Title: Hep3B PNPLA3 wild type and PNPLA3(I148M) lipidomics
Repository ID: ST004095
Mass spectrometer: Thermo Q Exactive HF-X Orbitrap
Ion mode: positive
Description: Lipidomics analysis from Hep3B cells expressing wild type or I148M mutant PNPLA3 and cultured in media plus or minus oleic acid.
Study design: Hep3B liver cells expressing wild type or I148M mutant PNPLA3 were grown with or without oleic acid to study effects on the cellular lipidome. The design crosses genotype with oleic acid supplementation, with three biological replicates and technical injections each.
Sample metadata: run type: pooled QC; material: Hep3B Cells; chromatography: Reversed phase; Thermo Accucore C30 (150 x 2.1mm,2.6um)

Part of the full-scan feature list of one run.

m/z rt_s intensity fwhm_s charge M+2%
1597.0349 582 7.7e5 5 1 -
1244.7817 583 1.9e6 7 1 29
760.4864 583 1.9e6 6 1 -
721.5861 583 1.1e6 11 1 -
1468.0370 583 1.1e6 7 1 40
734.5501 583 8.3e5 19 - -
1460.0692 583 7.6e5 13 1 -
711.5403 584 6.0e6 13 1 9
597.4877 584 3.5e6 7 1 -
523.4721 584 1.4e6 7 1 -
325.2733 584 1.2e6 11 - -
369.3510 584 7.8e5 10 - -
761.5326 584 7.3e5 12 1 -
750.5631 585 2.0e6 13 1 -
1623.0488 585 9.6e5 8 1 55
363.2889 585 8.2e5 17 - -
730.6567 585 6.3e5 15 - -
857.5883 586 3.8e6 20 1 -
816.5736 586 1.5e6 15 1 -
387.2889 586 1.4e6 12 - -
690.5044 586 6.2e5 14 - -
708.5539 586 5.9e5 13 - -
840.5736 587 3.6e6 12 1 21
736.3454 587 1.1e6 14 - -
724.7971 587 1.1e6 14 - -
214.4050 587 9.8e5 10 - -
823.5475 587 9.4e5 8 1 -
1615.0787 588 9.8e5 10 1 62
536.5036 588 6.1e5 17 - -
856.5846 589 7.1e6 19 - -
907.5302 589 6.0e6 9 1 17
852.5593 589 3.8e6 8 1 -
1787.1171 589 2.6e6 6 1 55
730.4771 589 1.6e6 7 - -
923.4969 589 1.1e6 9 1 -
838.5569 589 1.0e6 9 1 -
766.5949 589 9.5e5 19 - -
1770.0905 589 7.3e5 6 1 -
764.5205 590 3.9e6 6 - -
929.5116 590 8.1e5 11 - -
1619.0365 590 5.9e5 6 - -
742.5377 591 2.4e6 42 - -
826.5946 592 8.9e5 30 - -
651.5344 594 1.7e6 6 1 -
806.4954 594 1.5e6 7 1 -
721.5020 594 1.4e6 11 1 -
814.5359 594 9.5e5 10 1 -
743.4818 594 7.4e5 9 - -
549.4873 595 7.9e6 12 1 9
928.5914 595 1.9e6 9 1 19
720.4951 595 1.2e6 7 - -
756.4750 595 9.6e5 12 1 -
911.5656 595 8.1e5 7 1 -
778.5354 596 8.1e6 16 1 -
759.5622 596 2.5e6 38 - -
719.5706 596 2.2e6 10 1 -
738.5331 596 1.4e6 5 - -
769.4974 596 9.4e5 35 - -
800.5892 596 6.6e5 14 1 -
722.5332 596 8.8e5 14 1 -
573.4879 597 6.9e5 7 - -
765.5517 598 6.6e5 5 - -
878.5748 599 2.8e6 10 1 -
861.5471 599 1.0e6 11 - -
750.5074 600 6.0e6 7 1 -
601.5183 600 3.0e6 7 1 -
818.5691 601 7.2e6 13 1 16
832.5113 601 1.5e6 8 1 -
702.5347 601 1.4e6 34 - -
686.5568 601 9.1e5 7 - -
575.5032 602 5.8e6 17 1 14
715.5741 602 4.0e6 13 1 -
825.5939 602 1.7e6 10 - -
1510.0833 602 1.4e6 11 1 50
214.4052 602 1.3e6 5 - -
786.5606 602 8.5e5 7 - -
938.5094 602 7.9e5 11 - -
774.2233 603 2.3e6 5 - -
882.5995 603 2.1e6 13 - -
791.5420 603 1.3e6 17 2 -
787.9815 603 1.2e6 13 - -
775.2118 603 1.1e6 13 - -
870.5227 603 1.1e6 14 1 -
747.5176 603 1.1e6 20 1 -
722.5698 603 9.7e5 19 - -
1590.0708 603 8.3e5 7 1 -
782.4937 604 1.5e6 7 - -
822.5252 604 7.1e5 9 - -
1560.1011 605 6.8e6 8 1 55
1046.6582 605 2.8e6 8 1 -
803.0372 605 1.4e6 11 - -
1541.0603 605 9.1e5 6 - -
781.9597 605 7.0e5 5 - -
703.5412 605 6.5e5 23 - -
818.5088 605 4.5e6 13 1 21
824.5914 605 2.9e6 13 - -
520.5084 605 2.3e6 5 1 -
774.2171 605 1.9e6 6 - -
1006.6699 605 1.7e6 6 1 -
883.6035 605 1.4e6 15 - -
1536.0993 605 1.1e6 17 1 55
799.5289 605 1.0e6 11 2 -
1582.0815 605 9.0e5 11 1 -
864.5081 605 7.8e5 16 - -
734.5677 605 5.9e5 12 - -
836.5450 606 3.9e6 10 1 22
1041.7026 606 3.4e6 7 1 23
781.4892 606 2.1e6 13 - -
214.4026 606 1.5e6 20 - -
409.7539 606 8.3e5 12 2 -
786.9704 607 1.7e6 6 - -
1499.0902 607 1.3e6 9 - -
246.1012 607 6.7e5 21 - -
814.5595 608 1.6e6 7 - -
780.4201 609 1.3e6 13 1 -
780.1645 609 1.0e6 13 - -
806.6402 609 1.0e6 8 - -
852.5581 609 5.9e5 9 - -
1586.1167 610 2.7e6 10 1 41
842.5885 610 1.7e6 13 1 -
524.5041 610 1.0e6 9 - -
1498.0852 610 8.9e5 13 - -
914.5750 610 7.5e5 4 - -
1518.0526 611 4.9e6 6 1 52
844.5264 611 1.5e6 12 1 37
1456.0404 611 7.7e5 8 1 -
1566.0549 611 7.5e5 12 - -
1468.0398 611 6.9e5 5 1 -
750.5657 611 5.9e5 5 - -
1476.0052 612 4.0e6 6 1 46
570.5468 612 3.5e6 6 1 -
786.5310 612 3.1e6 8 1 -
1541.0410 612 8.1e5 8 - -
760.4862 613 3.3e6 6 1 -
1494.0560 613 1.3e6 15 1 42
341.3051 613 1.2e6 12 - -
823.5495 613 1.0e6 4 - -
201.6387 613 6.2e5 14 - -
302.7922 613 6.1e5 16 - -
1544.0698 613 4.4e6 12 1 -
1502.0217 613 3.6e6 6 1 52
840.5757 613 2.7e6 6 1 -
847.6020 613 2.4e6 5 1 -
850.6044 613 9.4e5 17 - -
1488.0365 613 6.8e5 4 - -
885.6089 613 6.4e5 5 - -
385.2734 614 1.4e6 8 - -
676.4910 614 1.3e6 9 - -
824.5460 614 8.8e5 12 - -
367.3207 614 8.3e5 8 - -
721.5481 615 2.2e6 26 - -
866.5899 615 1.4e6 11 1 -
709.5573 616 6.0e5 9 - -
1546.0785 617 2.2e6 13 1 -
1570.0847 617 1.7e6 12 1 66
1483.0579 617 1.1e6 10 1 -
752.5579 617 9.6e5 20 - -
770.7363 617 6.3e5 9 - -
1528.0376 618 6.1e6 6 1 46
601.5186 618 5.9e6 8 1 -
878.5746 618 5.3e6 7 1 16
861.5478 618 1.8e6 6 1 -
1050.6935 618 1.0e6 11 - -
766.5605 619 7.7e6 12 1 -
786.5010 619 6.8e6 5 1 -
749.5326 619 4.6e6 11 1 -
664.5268 619 2.5e6 20 1 -
1513.0415 619 1.3e6 5 1 41
771.5161 619 9.7e5 14 - -
802.4734 619 7.5e5 8 - -
1550.0216 619 7.3e5 4 - -
574.4469 619 6.7e5 6 - -
826.6003 619 6.7e5 13 - -
708.6098 620 1.8e6 14 - -
1482.0524 620 1.5e6 11 - -
696.4964 620 1.0e6 4 - -
1508.0697 620 6.8e5 12 - -
668.6169 621 4.4e6 16 1 -
1539.0632 621 2.4e6 8 1 42
1555.0930 621 8.8e5 14 - -
1649.0655 621 7.2e5 4 1 104
808.4850 621 6.4e5 6 - -
492.4773 622 4.1e6 7 1 -
885.5485 622 3.4e6 6 1 -
822.5272 622 3.3e6 8 1 -
790.5637 622 1.0e6 6 - -
384.3258 622 8.6e5 15 - -
746.6598 622 5.9e5 12 - -
726.5064 622 5.0e6 6 1 -
707.6053 622 3.1e6 15 - -
510.4878 622 2.7e6 7 1 -
532.4700 622 1.7e6 8 1 -
743.6767 622 8.8e5 9 - -
907.5308 622 8.5e5 4 - -
526.4828 622 6.9e5 10 - -
698.5561 622 6.2e5 8 - -
702.6511 623 6.9e6 15 - -
729.6610 623 4.3e6 13 1 9
1051.6965 623 6.0e5 9 - -
714.5063 624 6.4e6 10 1 -
702.5067 624 3.4e6 9 - -
887.5630 624 3.3e6 8 1 14
862.6248 624 3.3e6 8 1 24
691.5745 624 1.3e6 11 - -
884.6070 624 1.2e6 9 - -
734.5334 624 1.1e6 12 1 -
909.5451 624 1.1e6 6 1 -
727.6703 624 1.0e6 15 1 -
866.5756 624 9.0e5 5 - -
1679.1293 624 7.1e5 4 1 -
589.5192 624 7.0e5 10 - -
755.5574 625 3.0e6 9 - -
816.5494 625 1.5e6 11 1 -
666.6027 625 6.7e5 22 - -
627.5342 626 7.0e6 9 1 12
651.5344 626 7.8e5 9 1 -
928.5914 627 1.4e6 11 1 -
265.2524 627 8.4e5 12 - -
647.6455 627 7.4e5 12 - -
607.3912 627 6.6e5 13 - -
868.6049 627 6.3e5 7 - -
797.5304 628 7.8e6 10 1 16
750.5647 628 3.8e6 11 1 -
603.5341 628 2.1e6 12 1 -
813.4973 628 1.1e6 10 1 -
1556.0974 628 8.9e5 18 1 -
820.5182 628 8.1e5 13 - -
1581.1102 628 6.8e5 13 - -
859.6029 628 6.7e5 10 - -
1573.0783 628 5.9e5 7 - -
1567.1156 629 1.9e6 5 1 68
1519.0957 629 1.2e6 5 - -
1531.0946 629 1.1e6 5 1 -
1550.0916 629 8.6e5 4 - -
1505.0785 629 8.3e5 7 1 -
1493.0779 629 8.1e5 11 - -
1478.1159 630 6.1e6 6 1 42
873.5498 630 1.9e6 5 1 -
690.5413 630 1.7e6 11 - -
1500.0976 630 1.7e6 5 1 61
599.5032 630 7.3e5 11 - -
741.5265 631 6.9e6 21 - -
890.5751 631 6.5e6 6 1 17
613.5193 631 5.4e6 5 1 -
916.5904 631 1.4e6 9 - -
639.5334 632 9.2e5 6 - -
740.5582 632 9.0e5 9 - -
703.5175 633 7.2e6 9 - -
748.5109 633 2.6e6 15 1 -
1433.1044 633 2.0e6 11 1 -
1459.1205 633 1.7e6 11 1 -
704.9184 633 9.1e5 5 - -
810.5290 634 7.5e6 10 1 -
1428.1236 634 4.2e6 5 1 -
703.6892 634 2.1e6 9 - -
703.9304 634 1.7e6 7 - -
1484.1208 634 1.2e6 5 1 -
1467.1018 634 1.0e6 9 1 -
698.1511 635 6.6e6 11 - -
704.6503 635 4.0e6 11 - -
723.0482 635 1.7e6 8 2 -
709.0611 636 6.7e6 11 - -
1445.1252 636 5.4e6 6 1 55
569.5417 636 3.5e6 7 - -
699.1419 636 3.0e6 10 - -
710.0781 636 2.8e6 7 - -
1077.3418 636 1.4e6 7 - -
1417.6290 636 1.1e6 4 - -
742.5617 637 7.5e6 8 1 -
667.6137 638 5.3e6 13 1 -
376.3954 638 3.7e6 4 - -
685.5667 638 3.3e6 10 1 -
703.4598 638 2.3e6 7 - -
391.7772 638 1.5e6 10 - -
365.3047 638 1.3e6 10 - -
536.5041 638 7.5e6 6 1 -
812.5429 638 6.9e6 7 1 14
661.5285 638 3.0e6 4 1 -
1548.1190 638 1.5e6 3 1 101
766.5696 638 1.2e6 6 - -
702.6523 639 3.7e6 12 - -
844.5257 639 3.4e6 10 - -
729.6624 639 2.5e6 4 - -
777.5835 639 2.1e6 10 - -
563.5038 639 1.6e6 11 - -
850.6049 639 1.6e6 6 1 -
665.6556 640 6.2e6 8 1 -
813.3022 640 3.5e6 6 - -
799.9191 640 3.5e6 7 - -
776.5815 640 2.5e6 13 - -
1562.1139 640 2.4e6 6 1 -
745.6553 640 2.3e6 4 - -
800.9091 640 1.9e6 4 - -
274.2738 640 1.9e6 7 - -
814.3198 640 1.8e6 4 - -
1588.1293 640 1.8e6 6 1 -
818.5905 640 1.5e6 12 - -
665.5980 640 1.2e6 14 - -
1537.1053 640 1.2e6 4 - -
201.8895 640 8.6e5 7 - -
201.8942 640 8.0e5 6 - -
908.6158 641 2.1e6 11 - -
201.6437 641 1.3e6 11 - -
201.6385 641 1.3e6 11 - -
1409.1053 642 3.3e6 9 1 48
1638.1445 642 2.7e6 8 1 61
1462.0803 642 1.5e6 12 1 -
811.5822 642 1.2e6 5 - -
799.5300 643 1.7e6 6 - -
737.6395 645 6.1e6 8 - -
760.6287 645 5.2e6 9 1 -
798.5282 645 2.0e6 12 - -
1444.1777 645 1.5e6 5 - -
723.6009 645 9.9e5 9 - -
1450.0828 645 9.3e5 4 - -
858.5988 645 3.3e6 12 1 -
712.5446 645 1.4e6 6 - -
709.5828 645 1.3e6 4 - -
854.5662 646 7.3e6 11 1 19
744.4957 646 5.1e6 9 1 -
722.5524 646 3.9e6 7 - -
712.0558 646 3.9e6 6 - -
701.0831 646 3.5e6 6 - -
706.1956 646 1.9e6 5 - -
702.0751 646 1.9e6 6 - -
713.0713 646 1.7e6 8 - -
706.8941 646 1.6e6 8 - -
1424.0653 646 1.4e6 4 - -
1474.0676 646 1.4e6 7 - -
1570.0840 649 2.5e6 9 1 -
786.5022 650 6.1e6 8 1 -
1596.1016 650 3.6e6 7 1 57
1489.1018 650 2.0e6 11 - -
1546.0827 650 1.8e6 4 1 -
706.8768 650 1.4e6 5 - -
520.5087 651 4.1e6 5 1 -
610.1839 651 2.8e6 5 1 -
601.5189 651 2.5e6 4 - -
653.5463 651 1.5e6 11 - -
751.5727 651 1.4e6 4 - -
584.4735 652 1.2e6 4 - -
820.5862 653 3.9e6 12 1 -
1435.1218 653 1.6e6 6 - -
526.4311 653 1.2e6 11 - -
732.6756 653 3.3e6 8 - -
664.4917 654 3.1e6 7 - -
1441.0947 654 2.9e6 10 - -
904.5902 654 2.6e6 12 - -
733.2105 654 9.3e5 5 - -
812.5195 655 3.1e6 11 1 -
733.6342 656 6.3e6 17 - -
627.5343 657 2.9e6 8 - -
1545.0708 657 1.9e6 5 - -
722.5096 658 1.5e6 6 - -
302.7938 658 1.3e6 18 - -
1572.1021 659 6.1e6 6 1 51
911.5656 659 4.3e6 4 1 -
726.7911 660 6.6e6 14 - -
738.3837 660 6.3e6 17 - -
1548.1009 660 5.1e6 8 1 -
732.4324 660 4.1e6 14 - -
796.5848 660 4.0e6 13 1 -
727.7833 660 3.2e6 14 - -
739.3984 660 2.7e6 16 - -
1488.0965 660 2.6e6 17 - -
733.1932 660 1.7e6 7 - -
1643.1098 660 2.2e6 5 - -
885.6212 660 1.8e6 8 - -
732.7187 661 2.7e6 13 - -
678.5442 661 2.2e6 12 - -
1489.1007 662 2.5e6 7 - -
717.5880 662 1.7e6 10 - -
789.0092 663 3.4e6 8 - -
776.2077 663 3.3e6 8 - -
884.6151 663 2.5e6 15 - -
1536.0955 663 1.6e6 6 - -
760.6167 663 1.5e6 10 - -
752.5243 664 5.8e6 7 1 -
783.6405 664 2.5e6 5 - -
854.5752 665 5.8e6 8 1 -
805.5542 665 4.5e6 11 - -
214.4045 665 3.9e6 21 - -
770.5073 665 2.1e6 19 - -
1590.1482 666 5.5e6 10 1 48
1422.0523 666 5.3e6 10 1 41
1570.0952 666 1.8e6 11 - -
1512.0959 666 1.5e6 10 - -
549.4871 667 6.7e6 11 1 -
1493.1248 667 3.7e6 23 - -
732.4096 667 2.2e6 11 - -
1448.0685 667 4.8e6 12 1 -
1617.1683 667 2.2e6 10 - -
706.5020 667 1.6e6 5 - -
202.1473 668 1.1e6 7 - -
214.4013 669 4.4e6 30 - -
1595.1103 669 3.9e6 9 1 -
830.5687 669 3.8e6 8 1 -
1569.0876 669 3.1e6 4 - -
862.5587 669 3.0e6 6 - -
736.5116 669 2.4e6 9 - -
